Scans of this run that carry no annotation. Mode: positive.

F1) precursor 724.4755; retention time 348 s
547.2445 5
532.9929 5
439.2014 16
439.1446 5
438.1938 15
437.1929 100
423.1707 6
419.2485 5
391.0883 5
369.3917 5
367.0839 5
361.2650 6
330.0371 5
310.2690 5
309.1865 5
299.9520 6
295.2233 5
189.0135 5

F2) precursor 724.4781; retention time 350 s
673.9070 5
541.9982 6
536.8182 5
487.0491 5
483.0433 5
464.9970 6
439.1997 6
438.1966 36
437.1914 100
389.2039 7
374.8292 5
347.1801 6
310.2677 6
303.2213 6
288.2930 15
280.1903 5
265.2650 6
168.0609 6

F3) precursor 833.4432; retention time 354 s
831.6732 7
640.1935 5
577.5164 5
553.1146 6
516.2656 5
453.1756 8
453.1101 6
451.1719 5
438.1998 32
437.1938 100
432.2460 5
428.7979 5
419.2411 22
341.1616 5
328.9290 5
299.2707 6
236.0040 5
184.0741 10

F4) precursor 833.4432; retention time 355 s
801.9057 10
576.5074 9
575.5437 10
575.5018 11
551.1276 17
471.2069 10
465.0310 12
464.8510 9
451.1892 10
441.1426 10
439.1528 12
438.1985 39
437.1908 100
434.9033 9
417.2159 10
401.1966 9
184.0738 9
114.0926 12

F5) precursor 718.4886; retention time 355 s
715.4381 4
578.5192 3
577.5150 6
575.5116 4
438.2024 3
419.2404 6
411.4541 3
340.2558 8
340.0023 3
339.2512 10
319.1857 4
305.2862 15
304.2840 100
303.2280 4
289.3001 5
288.2870 6
159.1223 3
144.1033 4

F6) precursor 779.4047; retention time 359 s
779.4147 6
601.5106 4
432.2544 6
415.2108 7
321.2391 6
313.1243 5
305.2324 12
304.2306 21
303.2299 100
299.2864 6
263.2338 6
251.8100 6
244.2778 5
211.2575 5
199.1733 5
196.2165 5
146.9811 5
140.0730 7

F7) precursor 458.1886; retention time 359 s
437.1698 9
373.4257 9
355.2201 29
338.2050 21
337.2513 9
337.2043 100
319.1966 55
319.0580 10
303.2296 9
282.2755 16
231.0890 10
230.1230 11
172.9435 9
168.1451 10
144.0795 9
138.9179 12
135.0776 14
121.1019 11

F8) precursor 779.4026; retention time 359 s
593.5170 5
570.3571 6
495.1007 5
437.1911 9
406.8941 6
322.2541 6
321.2400 11
308.1456 5
307.1902 6
306.1146 5
304.2332 19
303.2296 100
303.1655 5
299.2877 7
298.2854 6
288.2933 6
281.1357 6
184.0723 7

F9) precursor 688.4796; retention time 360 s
601.2029 12
453.8718 11
437.1932 18
423.1754 10
417.1629 19
389.0622 11
338.2011 10
324.1052 11
314.9804 10
303.2347 19
289.2917 16
288.2884 100
282.0831 11
276.2774 10
272.2874 11
272.1366 9
268.2711 12
129.0507 11

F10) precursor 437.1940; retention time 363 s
437.1937 100
329.2068 9
321.3057 9
321.2344 8
303.1232 14
277.0942 9
269.1738 8
267.0259 8
233.0753 8
217.0900 9
213.0902 9
195.9658 9
157.1474 9
145.0282 10
143.0790 8
136.0870 8
120.0823 9
108.0923 9

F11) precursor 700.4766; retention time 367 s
579.0398 11
521.0915 9
445.1566 12
437.1956 22
430.9328 9
384.9486 10
332.1494 10
289.2964 12
289.2528 10
288.2873 40
287.2769 12
286.2723 100
279.0600 9
269.2657 15
268.2623 62
262.9679 9
137.0591 10
116.8694 11

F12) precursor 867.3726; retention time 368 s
606.5473 7
605.5564 12
456.1628 8
455.1708 8
454.1719 29
453.1687 100
444.3141 5
438.1964 7
437.1979 19
431.0275 6
425.1711 5
412.8101 5
403.1859 6
371.3197 6
342.3081 6
292.3613 6
279.1895 6
230.1622 6

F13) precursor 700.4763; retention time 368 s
614.1888 11
569.1713 13
519.0516 9
439.2079 10
437.1929 36
435.1894 10
398.9542 9
358.9563 10
336.9351 10
306.0349 10
289.2982 13
288.2876 25
288.2523 10
287.2770 40
286.2749 100
269.2679 12
268.2628 82
229.9903 9

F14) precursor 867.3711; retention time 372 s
455.1696 12
454.1711 17
453.1687 100
437.1936 4

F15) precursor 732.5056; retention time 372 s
540.8748 3
438.1980 13
437.2351 4
437.1930 15
339.2870 3
319.3038 18
318.3005 100
317.3269 12
316.3221 83
316.2868 4
315.1470 5
301.2906 7
300.2887 20
293.8354 4
282.2794 5
184.0714 7
123.0325 4
119.0859 4

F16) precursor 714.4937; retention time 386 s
636.9586 7
596.9700 7
577.5209 16
301.2935 7
300.2871 25
284.2843 13
283.2842 17
282.2795 100
280.2700 6
280.0138 7
272.2974 6
253.2914 6
244.1255 6
239.2398 10
184.0805 6
151.1456 6
111.0177 6
109.1054 7

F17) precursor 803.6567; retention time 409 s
661.6152 7
528.2441 8
523.6125 9
519.3174 12
518.3201 25
501.7352 7
459.2515 7
446.1214 8
434.2133 8
403.1935 9
349.2420 7
316.1916 7
296.2965 8
244.8713 7
184.0716 100
154.0825 9
104.1032 8
98.0569 7

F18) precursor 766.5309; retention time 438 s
766.5350 21
749.4951 19
628.5328 21
627.5316 32
471.2118 15
343.2285 24
342.1981 15
341.3087 26
291.2307 27
275.2414 17
273.2183 18
209.1193 16
185.0763 31
184.0738 100
177.1115 18
138.0524 15
133.0843 20
85.0992 14

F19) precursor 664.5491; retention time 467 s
477.3545 10
378.1985 5
368.3033 5
367.2984 39
366.2977 100
365.2357 6
363.2568 7
323.2403 8
322.2429 13
321.2409 65
319.2267 6
264.2659 17
252.2725 8
243.0862 6
237.1108 5
184.0711 8
107.0841 5
91.0190 7

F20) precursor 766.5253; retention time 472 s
730.4979 22
632.4066 23
628.5500 20
627.5389 65
608.4904 26
607.4958 39
590.4848 40
589.4825 69
571.4724 29
508.4049 33
507.4024 97
467.3720 40
313.2712 24
277.2158 45
259.2054 25
186.0775 40
185.0784 63
184.0727 100

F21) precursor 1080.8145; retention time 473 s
839.6541 8
784.7194 6
784.5716 20
783.5681 54
782.5630 100
781.6241 10
781.5513 8
780.5483 11
780.4297 6
723.4911 10
721.0632 6
679.3559 5
604.3702 6
599.5146 7
485.1456 12
349.2086 6
319.1890 5
269.2291 5

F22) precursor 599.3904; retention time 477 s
468.1910 12
449.2423 14
400.3050 16
368.2920 13
322.2428 28
321.2388 100
303.2303 13
301.1448 22
300.2647 41
299.2528 59
286.3088 12
283.2613 14
263.2376 20
245.2198 24
199.0331 15
121.0974 13
119.0867 12
109.0991 12

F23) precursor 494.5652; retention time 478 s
494.5650 100
478.3320 18
382.3129 20
363.2323 18
361.1630 21
356.2912 18
354.2791 18
279.2062 18
270.9903 23
242.2842 21
233.0543 18
164.9240 18
135.0813 21
113.0714 19
110.0730 25
105.0350 24
95.1092 20
77.0384 18

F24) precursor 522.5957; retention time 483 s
522.5953 100
346.3136 12
317.2601 16
298.3188 12
287.3120 13
283.1692 13
279.1362 14
270.3109 28
270.2837 19
259.1971 15
199.0359 12
195.1264 13
184.0709 35
152.1492 13
144.0651 15
138.0522 13
136.0579 15
130.0485 13

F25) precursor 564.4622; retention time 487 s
564.4631 100
546.4554 20
531.3834 12
411.3655 13
321.2022 22
271.2832 21
270.3133 16
270.2782 94
265.1431 24
264.2676 25
237.1445 17
232.1417 13
219.1686 20
184.0697 23
140.0706 13
131.0365 13
99.0416 12
97.9881 15

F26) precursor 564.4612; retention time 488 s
564.4605 100
562.4370 12
551.4935 12
402.3162 13
321.2397 14
321.2071 29
304.2812 12
288.2851 14
271.2812 26
270.2788 71
264.2706 21
254.2858 19
252.2706 16
235.1619 12
219.1705 15
184.9526 12
121.0723 12
109.1074 13

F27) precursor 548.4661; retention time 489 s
548.4656 86
478.3362 15
279.1995 21
278.2172 17
271.2856 27
270.3153 21
270.2797 55
235.1284 18
220.1837 25
219.1757 100
204.1501 16
203.1459 15
184.0775 41
119.0880 21
102.0903 18
98.9814 16
88.0715 17
87.0430 15

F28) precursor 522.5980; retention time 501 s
522.5962 100
520.3297 7
406.3534 8
396.7890 7
383.3786 9
381.3380 10
341.3012 9
293.1266 9
270.2787 7
237.1139 7
210.1351 8
199.1427 7
184.0734 11
175.0381 7
157.1301 7
118.0803 7
113.1284 8
95.0840 7

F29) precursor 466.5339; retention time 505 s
466.5344 100
449.3475 11
440.3128 11
401.0848 12
296.3409 10
255.2470 11
255.1612 11
253.2754 11
242.2901 12
228.2389 12
223.0612 11
222.1428 13
184.0759 19
145.0976 12
140.0675 23
121.0645 10
107.0779 11
99.0574 13

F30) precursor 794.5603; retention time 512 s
792.5167 13
759.5099 12
677.4661 11
654.5663 19
653.5486 35
635.5187 17
618.5070 22
617.5090 27
606.5526 42
605.5480 21
599.5283 13
535.4363 31
511.5615 12
463.2927 18
342.3044 12
341.3043 11
238.1805 14
184.0735 100

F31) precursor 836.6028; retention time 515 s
836.6047 19
833.5883 4
579.5308 12
578.5236 4
577.5194 17
575.5026 7
536.4272 4
366.1417 6
356.3666 4
263.2424 5
204.0828 8
186.0791 13
185.0765 7
184.0732 100
137.1353 4
119.9824 5
111.0681 4
104.1061 6

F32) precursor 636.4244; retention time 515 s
623.4116 15
497.4029 17
495.4024 100
357.2227 16
353.2647 19
322.3047 18
309.1415 16
303.2319 16
265.2690 15
264.2694 53
238.1407 15
229.1503 19
195.1739 16
185.0097 17
184.0789 20
116.1144 16
115.0735 17
95.0821 17

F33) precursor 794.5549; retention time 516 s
655.5879 12
654.5444 19
653.5519 54
636.4153 13
635.5244 28
618.5162 16
617.5093 13
607.5660 17
606.5500 13
605.5482 29
536.4354 26
535.4355 52
495.4022 18
341.3083 12
185.0789 15
184.0738 100
138.0933 16
121.0635 12

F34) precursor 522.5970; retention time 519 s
522.5955 100
520.5744 6
519.4955 5
514.1315 5
391.3242 5
384.3561 5
383.3517 7
341.3085 5
317.2249 5
271.3143 8
270.3145 6
264.2654 5
258.1422 5
252.1791 5
250.2509 6
212.2265 5
156.0778 6
98.9844 5

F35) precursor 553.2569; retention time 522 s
553.2589 100
551.6320 15
550.6313 15
537.5735 13
497.2768 14
471.3580 15
321.2916 12
298.3132 18
277.9156 12
270.2774 23
264.2719 15
225.2310 16
189.0873 14
181.0829 14
169.1164 12
155.0910 12
121.0625 13
119.0855 14

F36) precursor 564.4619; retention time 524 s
564.4612 62
508.4033 31
298.3062 23
296.2964 19
286.3086 25
286.2178 17
282.2791 28
277.1866 17
270.2781 100
265.1490 25
264.2610 23
221.1681 20
184.0753 22
142.1247 17
133.0863 17
117.0800 17
110.0729 18
65.8854 19

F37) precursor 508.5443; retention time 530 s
508.5435 100
506.3361 6
492.5386 6
295.1722 5
293.2050 8
287.2045 5
282.3113 11
267.1201 7
266.1691 5
258.2900 6
256.2666 11
254.2852 5
250.9402 5
184.0756 8
152.0587 6
130.0622 6
122.0751 6
115.0969 6

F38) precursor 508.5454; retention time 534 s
508.5446 100
506.5421 5
493.5612 5
491.5333 5
355.2560 5
310.3092 5
284.2977 6
270.3130 5
258.2764 8
257.2700 7
256.2961 5
256.2582 8
197.0609 5
184.0738 5
183.1349 5
151.1479 5
138.0545 10
124.0818 5

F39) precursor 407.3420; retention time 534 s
407.3401 100
405.3305 21
405.2981 23
405.2582 12
371.2504 7
366.3755 8
359.3035 7
315.2556 7
273.2198 8
265.2756 17
264.2692 30
205.0427 7
195.1041 8
184.0724 49
175.0721 8
149.0317 7
145.1072 7
124.9968 11

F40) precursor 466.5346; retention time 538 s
466.5377 100
464.3852 7
448.1911 7
385.2929 7
323.3266 8
294.2856 7
285.8827 8
259.1723 8
223.1511 7
222.1575 7
215.2552 7
184.0773 7
153.0632 6
140.0710 13
139.0518 7
123.0811 6
109.0994 8
93.0705 6

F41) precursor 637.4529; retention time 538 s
602.6375 10
602.5782 14
373.3036 9
356.3567 10
339.3181 9
329.2043 9
319.2185 16
305.2433 9
283.2614 12
280.1210 10
278.1549 11
265.2708 10
264.2703 42
239.1052 9
185.0719 14
184.0738 100
137.0688 11
124.9961 11

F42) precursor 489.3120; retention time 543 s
489.3107 100
459.4160 14
360.7746 15
310.9791 14
291.1973 15
277.1774 18
199.1513 14
199.0503 14
186.0954 15
184.0672 16
175.1487 13
164.1210 17
136.0419 14
126.0360 14
120.0717 17
109.1013 15
105.0330 18
86.0997 22

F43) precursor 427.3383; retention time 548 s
427.3359 100
408.4174 15
367.2244 16
327.3067 22
326.3044 36
324.3273 28
287.1736 15
257.1942 15
202.1693 16
191.7726 14
177.1243 13
156.0180 13
150.9964 13
125.1313 13
124.0861 13
118.0844 14
108.9184 18
95.0855 15

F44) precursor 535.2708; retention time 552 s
535.2705 100
517.2590 3
508.2781 4
507.2749 13
506.2294 5
463.2964 3
447.2143 6
437.2526 3
435.2481 8
434.2441 3
433.2031 3
421.3389 2
420.2339 2
350.2161 3
284.2922 3
282.2800 6
264.2674 4
105.0716 3

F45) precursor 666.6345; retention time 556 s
664.4298 14
663.3542 12
648.6334 13
631.6320 14
630.6155 28
629.5953 24
618.6118 20
465.3955 13
385.2685 15
321.2382 13
311.2943 12
285.3011 12
282.2791 19
265.2715 25
264.3268 15
264.2689 100
252.3117 13
252.2706 46

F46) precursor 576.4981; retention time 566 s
576.4976 100
574.4299 25
573.4396 37
531.3386 24
513.3391 18
437.3965 14
411.3829 24
316.3232 15
314.7517 14
299.3072 24
298.3107 73
241.1532 14
220.1772 31
219.1744 58
127.0736 14
123.1251 15
121.0976 12
121.0648 12

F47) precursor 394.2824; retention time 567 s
392.3137 17
347.3470 6
264.3044 5
264.2679 12
251.1702 5
186.0737 5
185.0815 5
184.0741 100
179.1038 5
171.0714 5
167.1371 5
158.1010 5
150.1284 6
149.0198 5
144.0844 7
124.9993 12
118.0696 5
95.0840 6

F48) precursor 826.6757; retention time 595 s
823.6492 15
822.6362 7
810.6859 6
809.6730 6
687.6322 7
647.6068 5
646.6122 5
629.6042 6
628.6023 8
617.5972 5
616.5966 5
371.1323 4
282.2787 10
264.2692 21
252.2628 5
185.0746 6
184.0724 100
64.9706 5

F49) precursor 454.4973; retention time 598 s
454.4944 100
436.4857 21
413.2690 35
376.3813 13
354.3326 15
312.2866 14
288.8708 13
254.2825 18
247.1083 20
246.1029 79
241.2300 13
230.2504 19
227.2491 14
226.2544 17
189.1582 13
157.8409 14
96.0789 13
95.0897 14

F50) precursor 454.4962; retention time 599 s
454.4956 100
436.4877 23
415.3865 16
413.2628 24
393.3771 22
301.1411 22
298.2795 16
295.3197 14
294.3134 23
254.2381 14
226.2495 30
196.0966 15
118.0888 16
105.0736 15
101.0693 14
93.0729 15
91.0550 15
84.0807 15

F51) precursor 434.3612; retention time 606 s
434.3594 100
432.3915 16
432.1816 25
431.1978 11
392.3137 25
367.0922 12
276.2352 12
247.0605 12
230.9806 12
194.9964 11
179.0135 14
165.1107 11
150.0896 11
139.1150 13
127.1163 14
124.9983 11
116.0437 11
99.0419 11

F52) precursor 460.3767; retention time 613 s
460.3741 100
458.3200 10
457.3566 12
425.2574 11
418.3283 61
415.3315 12
413.3315 11
387.2143 11
347.1765 11
331.2916 10
254.1656 10
235.1713 11
207.1176 10
142.1581 12
137.1337 10
132.1014 17
97.0910 12
85.0423 15

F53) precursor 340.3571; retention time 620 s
340.3564 100
323.3686 5
322.2721 5
309.0991 4
308.2958 5
264.1199 5
256.2581 4
237.1444 6
171.1960 5
159.0546 5
157.1051 4
121.1003 7
109.0700 5
107.0862 5
97.0968 5
95.0846 6
88.0747 11
86.0996 5

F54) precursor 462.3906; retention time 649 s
462.3928 100
460.4553 58
445.4038 47
420.3382 86
394.3422 41
321.2807 38
291.1184 40
270.3131 36
206.1686 37
191.1401 36
180.0784 38
175.1536 42
155.0909 38
153.0971 46
147.1160 39
109.0970 39
93.0729 46
64.9769 38

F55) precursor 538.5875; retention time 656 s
538.5916 70
536.5811 100
536.4899 11
521.6122 11
521.5754 9
520.5812 11
495.5250 16
494.5294 41
492.5492 9
470.4227 9
466.3658 9
284.2937 23
283.2746 11
282.3170 17
282.2796 17
265.2779 17
264.2684 72
101.0728 9

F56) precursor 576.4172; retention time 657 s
574.4481 21
573.4764 15
573.4429 29
533.4392 17
520.5704 16
519.2604 16
475.2969 56
420.2323 33
419.2339 30
380.2637 17
364.1738 29
363.1713 100
313.7333 15
307.1062 17
284.2880 15
176.1023 16
109.1006 24
101.0699 25

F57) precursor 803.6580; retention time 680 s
801.6805 12
801.5143 11
785.6583 11
749.5079 14
661.6140 29
635.4638 11
625.5071 15
620.5902 16
482.5315 10
438.2380 11
417.3373 10
340.2953 11
311.2975 10
186.0776 15
185.0785 17
184.0723 100
179.9850 11
117.0585 14

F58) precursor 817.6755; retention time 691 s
815.6298 6
813.6069 6
776.5306 6
716.4640 6
674.6204 7
674.5150 5
655.6304 5
629.5547 13
627.5264 6
510.2800 7
299.2911 7
209.1304 6
185.1147 6
185.0733 10
184.0732 100
166.0950 6
100.0849 5
86.9426 5

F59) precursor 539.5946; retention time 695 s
539.5923 25
537.6131 11
537.5785 10
537.4135 6
536.5804 23
522.5201 6
497.4084 7
286.3225 6
283.2862 15
282.3247 13
282.2784 34
265.2720 27
264.2686 100
251.2772 6
200.1482 5
161.1312 6
135.1136 6
109.1043 6

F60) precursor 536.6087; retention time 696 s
536.6029 88
520.5793 13
520.5358 12
492.5432 12
478.5385 11
284.2969 17
282.3142 41
282.2792 46
281.2929 13
270.3244 12
268.2959 12
265.2731 15
264.3107 11
264.2687 100
252.2755 11
234.1572 11
182.0312 11
81.0715 11

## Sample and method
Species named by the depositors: Homo sapiens
MS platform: maXis
Material: fermented food
Food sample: FF5
Data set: CF Sputum vs. Food
Tags: sputum
